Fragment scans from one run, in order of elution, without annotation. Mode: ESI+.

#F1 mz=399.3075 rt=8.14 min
strong (>30%): 399.3110
medium (5-30%): 79.9755 105.0773 108.8493 109.1087 123.0852 131.0927 133.1076 137.0974 139.1180 143.0893 155.1478 161.9856 164.9896 189.1318 212.0845 221.1237 237.1069 281.0940 285.1090 287.1181 296.3051 301.0903 315.1581 315.3133 316.0161 323.1909 324.2014 349.1019 361.1824 369.3159 383.3323 396.4414 397.2336 397.2788 397.3364

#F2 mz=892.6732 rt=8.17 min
strong (>30%): 184.0740 537.3934 538.3948
medium (5-30%): 125.0044 163.0904 164.9155 224.1012 234.0984 377.2696 379.2527 500.3165 535.1432 537.4789 537.5180 539.3945 540.3855 854.5376 890.5693
weak (<5%): 199.0840 205.0856 209.0931 234.8502 321.1997 331.1931 343.3097 348.1960 489.2626 519.3464 537.1270 550.2950 654.4107 664.4308 673.1185 695.4460 749.5244 867.4337

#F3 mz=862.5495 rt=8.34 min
strong (>30%): 184.0774
medium (5-30%): 141.1722 185.0808 191.1437 205.0943 249.1723 303.1184 313.2976 342.3052 345.2020 365.3157 390.1499 391.1517 402.1055 413.2954 415.2820 422.1561 465.3531 491.1201 515.1694 534.3851 535.5069 537.3070 537.3928 538.3945 538.4503 551.3731 559.5247 589.0618 606.2841 618.9926 686.4749 717.5472 718.4305 732.4479 862.5402

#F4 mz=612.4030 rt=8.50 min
strong (>30%): 612.4046
medium (5-30%): 83.0402 115.0848 117.0981 175.1448 223.1413 233.1750 241.0905 249.0909 270.1778 279.1181 279.1529 280.1585 280.2151 281.1809 281.2675 286.0516 290.2288 308.1489 313.2767 321.1503 389.2564 409.2483 415.2620 416.2144 419.2697 429.2022 440.2849 463.3123 521.3376 541.0461 552.3728 553.3404 557.2657 605.4869 609.3720

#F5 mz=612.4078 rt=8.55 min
strong (>30%): 612.4042
medium (5-30%): 117.0955 121.1018 142.9489 150.1503 175.1381 186.1278 197.1199 206.1373 215.1405 233.1734 235.1579 244.1614 265.0980 281.0671 282.2829 282.3148 283.1170 285.1341 315.1437 333.2357 340.1751 353.2497 365.7639 371.1859 371.2357 432.3825 447.3151 448.3016 505.3257 512.3439 521.3277 536.3577 547.1983 563.2261 610.3657

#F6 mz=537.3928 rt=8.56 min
strong (>30%): 537.3929
medium (5-30%): 85.0480 107.0917 113.0023 135.0731 136.1308 147.0560 153.1315 161.1012 209.0815 221.1175 225.1080 247.2523 256.2628 258.2108 264.1182 273.1292 282.2747 286.1452 331.2261 347.1618 357.1474 364.2447 366.1631 369.2023 370.2176 382.2546 385.2569 386.2564 390.4400 430.2151 473.4707 475.3065 500.8144 535.1383 535.3187

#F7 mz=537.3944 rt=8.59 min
strong (>30%): 537.3940
medium (5-30%): 83.0546 87.0447 97.1072 104.1118 111.1214 121.0888 174.0914 184.0734 205.0772 208.1143 241.2477 242.2831 245.1287 252.1274 256.2791 261.1805 271.1849 283.1741 304.2373 309.9431 311.1586 349.1873 357.1591 363.1833 370.2059 388.3341 407.1917 422.2154 462.2623 472.4424 497.2746 503.4029 534.3417 535.3337 535.4701

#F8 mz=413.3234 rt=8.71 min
strong (>30%): 413.3235
medium (5-30%): 83.0571 100.0475 102.0630 109.1129 113.0152 153.0610 154.0678 162.0818 172.0648 182.1369 189.0171 193.0529 214.1837 284.1909 371.0485
weak (<5%): 80.0040 84.0522 98.1106 107.0939 110.9853 124.0906 154.0506 155.0414 163.1514 174.9922 193.1220 237.2233 274.2049 285.1814 290.1643 315.2676 325.1702 335.1277 357.2418 376.2223

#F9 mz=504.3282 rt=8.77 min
strong (>30%): 504.3242
medium (5-30%): 48.9094 70.0768 87.0539 153.0946 161.0633 176.0742 179.0727 181.1252 182.1419 197.0850 208.1328 215.0734 234.1621 236.1294 241.1208 253.1475 255.1312 257.1067 316.1183 318.2423 325.3059 332.2042 341.2390 363.3158 384.2158 388.2448 392.2003 393.2097 429.0696 444.3049 445.3210 447.3906 448.2761 457.2895 501.3774

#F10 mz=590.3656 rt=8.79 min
strong (>30%): 223.0946 234.1521 590.3661
medium (5-30%): 88.1235 133.0800 167.0487 179.1100 187.9636 191.0254 201.0775 207.1364 216.1369 235.1542 249.0718 255.1746 262.1458 265.1045 275.1271 280.1565 299.1599 309.2259 329.3051 335.2220 358.2040 376.9838 414.2693 418.2192 438.2928 443.3218 478.2373 488.3353 497.3775 512.3530 530.3401 531.3411 587.4054

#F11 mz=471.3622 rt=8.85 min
strong (>30%): 471.3633
medium (5-30%): 90.9843 114.0783 123.1249 138.0907 142.9395 143.1154 146.9429 147.0514 153.0529 155.0141 159.0918 162.9077 164.9360 167.0590 169.0586 171.0052 179.0223 199.0336 225.7558 229.1674 242.2893 251.0408 264.9364 274.1488 290.1744 324.2209 333.2162 351.9041 353.2964 357.1365 403.2981 416.2709 436.3351 445.9459 469.8621

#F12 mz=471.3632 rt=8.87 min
strong (>30%): 471.3616
medium (5-30%): 115.9713 119.0957 135.9756 149.1000 162.9127 164.9308 197.1284 197.9777 202.2263 223.8305 241.1179 251.0495 258.2013 261.0647 265.2146 307.1016 340.2706 351.2256 357.1626 359.1489 361.1595 369.8392 371.2588 384.3330 385.6630 389.1647 404.2766 415.2088 417.3421 425.2163
weak (<5%): 349.3171

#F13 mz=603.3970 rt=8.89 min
strong (>30%): 387.2586 603.3945
medium (5-30%): 122.1013 122.9903 139.1296 163.1309 167.1565 182.0830 189.0879 194.0787 218.1893 223.1766 250.9166 257.1019 274.1453 279.2005 289.9270 301.1901 302.2017 325.2163 326.1960 326.2317 329.2112 333.1618 361.2057 363.1945 390.1966 409.2195 409.2742 418.2927 431.2534 434.4227 521.3939 543.3787 543.4384 544.3759

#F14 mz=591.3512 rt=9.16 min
strong (>30%): 235.1328 263.1297 281.1397 531.3269 591.3492
medium (5-30%): 114.9376 123.1292 127.1559 161.1025 201.1166 203.0724 217.1221 226.1202 235.1641 247.1431 251.1417 255.2267 264.1490 277.1023 287.1382 293.0936 322.1636 350.1634 352.1763 359.1849 363.2676 379.2295 419.2026 430.2978 475.2734 479.2232 481.3017 486.0932 588.3127 588.5580 589.3168

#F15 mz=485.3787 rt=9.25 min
strong (>30%): 485.3802
medium (5-30%): 93.0798 97.1092 109.1046 146.0913 155.0093 157.0327 178.1697 191.1794 221.1178 228.2296 232.9929 234.1838 235.2435 254.9570 270.9493 281.1441 284.1786 287.1384 291.9549 295.1392 321.1252 327.2273 337.8843 341.3093 370.2219 377.3933 387.3164 399.2884 423.0102 430.0013 449.7363 466.3915 474.3715 478.1586 483.3802

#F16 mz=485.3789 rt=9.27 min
strong (>30%): 485.3797
medium (5-30%): 97.1130 109.1087 116.9881 121.0341 140.0738 151.1580 153.0628 165.0637 170.9870 171.1221 172.0908 225.0933 253.1731 253.7586 255.0172 276.9303 291.2250 297.1985 328.2132 341.2651 366.6999 371.2360 380.3841 381.2995 424.2251 430.3804 445.1990 446.2776 447.2818 458.3563 468.2649 483.1615 483.3821 483.5198
weak (<5%): 379.2838

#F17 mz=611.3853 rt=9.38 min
strong (>30%): 611.3908
medium (5-30%): 87.0521 88.0527 98.1047 104.9979 133.1124 191.0392 200.1203 203.1262 226.1800 229.1372 230.0589 255.1664 262.1611 270.9688 281.1672 282.1180 283.1707 288.1327 307.9409 309.1280 312.9914 319.2292 326.1779 341.2042 341.3164 346.7880 359.2130 370.1719 399.2444 447.3135 518.4227 528.8574 547.3706 592.4242 609.3738

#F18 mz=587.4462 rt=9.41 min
strong (>30%): 587.4526
medium (5-30%): 85.0388 87.0521 88.0545 99.0044 101.0659 112.1251 184.8924 199.0503 238.1056 249.1815 265.1757 275.2391 277.1850 283.2572 292.2366 305.1357 315.1931 321.1640 322.1694 352.9936 360.7818 371.1573 375.2797 377.3311 414.2776 416.2138 420.3117 447.3404 455.3387 489.1130 501.1393 566.5427 584.5499 585.3138 585.5132

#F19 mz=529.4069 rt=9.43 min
strong (>30%): 185.0846 529.4062
medium (5-30%): 97.0740 107.0569 143.0371 165.0663 167.0720 168.0833 184.8970 186.0990 203.1264 211.0598 212.0731 221.0825 225.0755 234.1595 245.1133 256.9638 258.2400 259.2184 276.9339 285.1815 287.1655 290.1272 298.2131 300.1118 301.1526 306.2239 337.9137 364.2287 394.2600 464.4062 471.1819 517.8441 527.2227 527.3185

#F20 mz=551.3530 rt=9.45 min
strong (>30%): 185.0837 551.3529
medium (5-30%): 95.0963 119.0567 130.1657 139.0804 141.0564 149.1023 164.0233 167.0685 169.0508 170.0576 208.1416 209.1333 235.1640 251.0884 262.1481 273.1917 280.1639 298.3542 327.1061 328.3786 379.2758 385.2765 430.3018 437.2030 439.2292 439.2878 440.2358 474.2281 491.3149 491.3469 493.3553 501.4330 549.3408 549.3906

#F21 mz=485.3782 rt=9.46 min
strong (>30%): 485.3800
medium (5-30%): 88.0750 104.1137 123.0498 135.1193 151.1530 153.0922 161.1391 165.0942 180.1009 184.8886 185.8981 207.0945 221.2240 232.9350 254.1544 255.8430 265.0753 284.8321 288.0786 305.1669 316.1113 319.3427 351.2628 359.2128 371.1668 373.2569 380.1357 384.9723 443.3384 460.3747 469.2630 478.3233 478.9104 483.3053 483.3656

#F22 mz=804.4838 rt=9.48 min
strong (>30%): 184.0769 804.4892
medium (5-30%): 101.0998 151.1187 159.1442 160.0457 167.0690 184.1405 185.0804 185.1317 216.9225 217.0894 245.1158 262.1125 294.1389 307.2049 323.1474 338.9697 360.1727 378.1904 379.2910 383.1721 405.2279 413.2554 416.0999 419.3786 463.3818 554.3026 584.9959 661.4922 727.4841 736.4708 740.6359 770.4897 784.5964 802.4766

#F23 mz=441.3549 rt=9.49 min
strong (>30%): 441.3554
medium (5-30%): 82.9805 90.9844 91.0678 179.0704 201.8762 235.0974 327.2167 415.9064 439.2095
weak (<5%): 147.0033 167.0798 167.1183 181.1538 184.0763 187.0982 236.0309 248.0881 303.1395 324.2820 333.3508 354.1529 357.1406 359.1457 360.2201 373.1616 381.2845 385.1719 385.2265 385.9955 399.2280 402.4368 408.4526 422.4751 426.4722 439.3178

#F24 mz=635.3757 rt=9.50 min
strong (>30%): 209.0837 251.0916 632.4068 633.4175 635.3773
medium (5-30%): 121.1108 129.1023 150.0970 165.0981 184.0709 184.8928 191.0696 193.0889 233.0874 259.1320 308.1472 311.2921 315.3101 322.2128 323.1412 325.1605 326.1676 347.1699 351.1113 352.1746 413.0372 460.2676 461.2654 463.2248 569.3292 573.4072 575.3627 576.4063 577.3727 591.3834 610.3687

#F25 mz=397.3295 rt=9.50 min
strong (>30%): 296.2968 397.3269
medium (5-30%): 80.9543 108.0959 115.9736 132.9908 135.0017 161.1040 168.0421 171.1223 179.1794 182.0350 183.1201 184.8943 184.9186 186.9542 190.1092 190.1284 208.8205 210.0834 219.1185 237.2204 240.8992 246.0821 249.2290 286.2736 297.1337 298.7566 302.1297 307.0142 311.2886 326.4010 331.2998 333.3145 339.1500 379.3229

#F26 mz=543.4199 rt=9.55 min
strong (>30%): 370.2557 543.4223
medium (5-30%): 121.0742 139.0827 140.0880 142.9396 156.0718 165.0587 167.1131 170.1226 174.0767 183.0683 184.8942 185.0815 192.0848 198.0755 213.1333 240.1288 240.1962 254.1389 258.1379 264.1251 265.1663 346.2075 370.3082 372.2634 372.2903 386.4290 432.2328 434.2564 459.3438 476.2915 482.3876 506.4047 540.7178 541.1848

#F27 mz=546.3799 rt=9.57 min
strong (>30%): 139.0800 167.0739 183.0660 185.0855 434.2438 437.2142 543.4213 544.3577 546.3723
medium (5-30%): 105.0834 124.0883 133.1098 156.0701 163.0777 165.0968 166.0713 166.1251 168.0804 173.0542 184.0743 184.8958 186.0895 190.1308 201.0718 227.2065 255.1726 325.0846 349.1536 377.1861 397.8712 432.2340 484.3898 490.3223 542.8408 544.0596 544.4214

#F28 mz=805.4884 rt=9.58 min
strong (>30%): 184.0764 185.0805 415.1730 471.2389
medium (5-30%): 104.8879 108.0916 124.0883 129.0772 144.0895 164.9997 203.1006 203.1403 206.1316 217.1277 217.1570 232.1045 291.2180 294.1916 301.0660 307.1843 348.1997 361.3069 363.2894 384.1771 417.1837 421.2414 472.2295 504.3574 505.3400 527.3071 619.3384 745.4630 767.5579 801.4969 801.9866 805.4910

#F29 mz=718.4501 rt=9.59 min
strong (>30%): 117.0967 292.1553 659.4266 716.4316 718.4490
medium (5-30%): 94.0468 100.0912 115.0805 137.1114 138.0627 156.0802 159.1194 177.1470 184.0791 186.1260 188.1081 195.1242 215.1495 221.0823 233.1740 255.1622 282.2183 316.1505 331.2040 334.1697 369.1288 375.4418 389.2528 390.2560 390.3069 448.2914 563.3649 608.7878 619.4032 655.4481 658.4347

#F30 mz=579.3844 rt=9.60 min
strong (>30%): 577.3688 579.3874
medium (5-30%): 87.0559 121.1041 153.1071 157.1324 203.1320 216.9317 230.1464 233.1779 242.2862 249.0406 262.1741 267.1313 296.2261 315.1581 332.1865 335.1057 357.1666 365.2550 385.2730 393.2657 396.9443 400.2581 407.1877 435.3434 466.2439 466.3013 469.2721 518.3677 533.3654 537.5513 539.0363 541.3648 576.0885 576.4106

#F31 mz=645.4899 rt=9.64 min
strong (>30%): 645.4906
medium (5-30%): 121.0233 148.9399 155.0230 175.1420 184.8563 191.1107 196.8719 213.1178 221.0789 223.0937 225.1560 230.1404 233.0869 233.1142 241.1011 244.9451 245.1162 249.0782 255.7257 285.0974 298.1760 304.1472 309.1352 343.1590 344.1650 365.1335 369.1212 372.2249 389.2082 408.3117 553.4569 554.3645 632.2929 641.9616 643.5894

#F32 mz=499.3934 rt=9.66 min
strong (>30%): 499.3968
medium (5-30%): 87.0558 125.0067 127.0820 129.0953 133.0755 184.0787 184.8961 195.0992 196.1167 222.0231 223.0966 233.1414 237.1283 261.0423 272.8568 276.9568 279.0846 284.8155 286.9463 311.1690 315.1898 327.0330 381.8664 383.3401 385.1909 387.7584 397.2373 399.2286 413.8248 414.9619 445.2577 478.3279 496.8280 497.3997

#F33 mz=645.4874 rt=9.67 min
strong (>30%): 267.0914 645.4918
medium (5-30%): 87.0521 103.0538 106.0821 117.0634 133.0846 145.1078 165.0483 177.1152 187.7947 188.1135 193.0860 204.1616 205.1056 207.1466 223.1144 225.1141 228.0884 234.1508 235.1459 241.1098 262.1434 280.1578 281.1491 283.1172 297.2053 337.2742 347.2621 349.2355 391.3029 474.2773 532.2916 534.3011 537.2607 586.4058

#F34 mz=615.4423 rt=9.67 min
strong (>30%): 615.4413
medium (5-30%): 87.0521 111.1214 133.0892 144.0777 169.1594 181.9544 210.0745 213.1482 227.0628 256.1103 265.1402 303.1426 311.2426 315.1121 326.1609 344.2718 382.2006 396.2633 397.2650 413.3018 417.1554 417.3057 446.1684 451.1831 470.4267 494.3462 497.3909 546.3713 568.4135 575.3920 610.2697 612.3929 612.6291 613.3740 613.4186

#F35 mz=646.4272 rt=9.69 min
strong (>30%): 646.4290
medium (5-30%): 140.0762 146.9955 160.8593 179.1108 205.0885 216.0952 223.1010 225.1158 234.1535 237.1376 241.1069 261.1131 262.1426 278.1346 280.1567 283.1179 296.1544 322.1667 350.3138 362.1549 391.2086 417.4034 474.2861 532.3018 533.3230 534.3048 568.4207 584.3815 586.4104 587.4147 587.5095 589.3676 590.3992 643.4669 644.4072

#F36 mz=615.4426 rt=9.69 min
strong (>30%): 615.4417
medium (5-30%): 87.0522 89.0684 98.9294 119.0915 123.0477 131.0722 147.9132 207.1004 225.1530 233.1780 249.1441 268.1395 301.2112 305.2680 313.2942 329.1287 330.2475 345.2722 356.3369 372.1713 383.2430 390.1539 412.3343 445.3041 449.3275 469.9614 505.2824 512.7495 524.8609 532.3561 559.1393 568.3996 585.3577 589.8873 612.8951

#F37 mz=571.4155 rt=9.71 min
strong (>30%): 571.4163
medium (5-30%): 60.8866 99.9938 123.0499 127.0484 151.0432 163.0829 166.8998 169.0303 179.0649 181.0515 200.1429 205.1256 211.0639 219.0565 256.2122 266.1900 270.1058 299.1585 322.2090 328.1700 347.1770 353.1732 358.3547 370.6733 387.2303 419.3224 427.3261 429.3132 437.3531 504.3712 527.3503 546.4133 568.3663 569.3956 569.5327

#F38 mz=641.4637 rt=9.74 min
strong (>30%): 234.1532 280.1540 477.3171 639.4327
medium (5-30%): 151.8455 165.0918 189.1300 202.0710 202.0992 207.1387 208.1483 216.1442 223.0990 232.1326 241.1045 242.1749 260.1295 261.1312 261.9907 262.1452 278.1392 280.1896 281.1532 282.1696 320.1499 332.6794 338.1529 354.2076 360.2500 444.2737 472.2672 478.3210 532.2885 534.2993 584.3861 586.4067

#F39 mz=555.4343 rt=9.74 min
strong (>30%): 181.1257 236.1292
medium (5-30%): 79.8724 93.0779 103.0478 107.0568 121.1085 137.1301 151.0481 151.0848 167.9827 177.1337 182.1256 197.0810 206.1189 207.1261 208.1348 209.1421 234.1134 236.1733 237.1362 237.2232 252.1256 254.1365 267.1184 274.1084 334.1276 386.2256 446.2520 448.2775 464.6759 526.3875
weak (<5%): 165.1914 216.1093 216.1317 516.5103

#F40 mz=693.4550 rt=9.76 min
strong (>30%): 691.4517 693.4554
medium (5-30%): 159.1246 171.1041 172.1144 184.0735 211.0944 224.1342 241.0997 257.2507 269.1301 272.7029 278.2222 305.1744 309.1739 317.2757 325.1775 330.1682 333.1874 337.0410 378.1546 408.7097 422.3362 437.2260 440.2515 505.3495 506.3465 507.3447 519.3563 522.2958 536.3586 578.3336 582.0251 690.4285 691.3673 691.5003

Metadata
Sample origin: Mus musculus
Mass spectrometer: maXis
Health: healthy
Method: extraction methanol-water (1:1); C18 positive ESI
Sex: female
Genotype: specific pathogen free
Extract: methanol-water (1:1)
Project: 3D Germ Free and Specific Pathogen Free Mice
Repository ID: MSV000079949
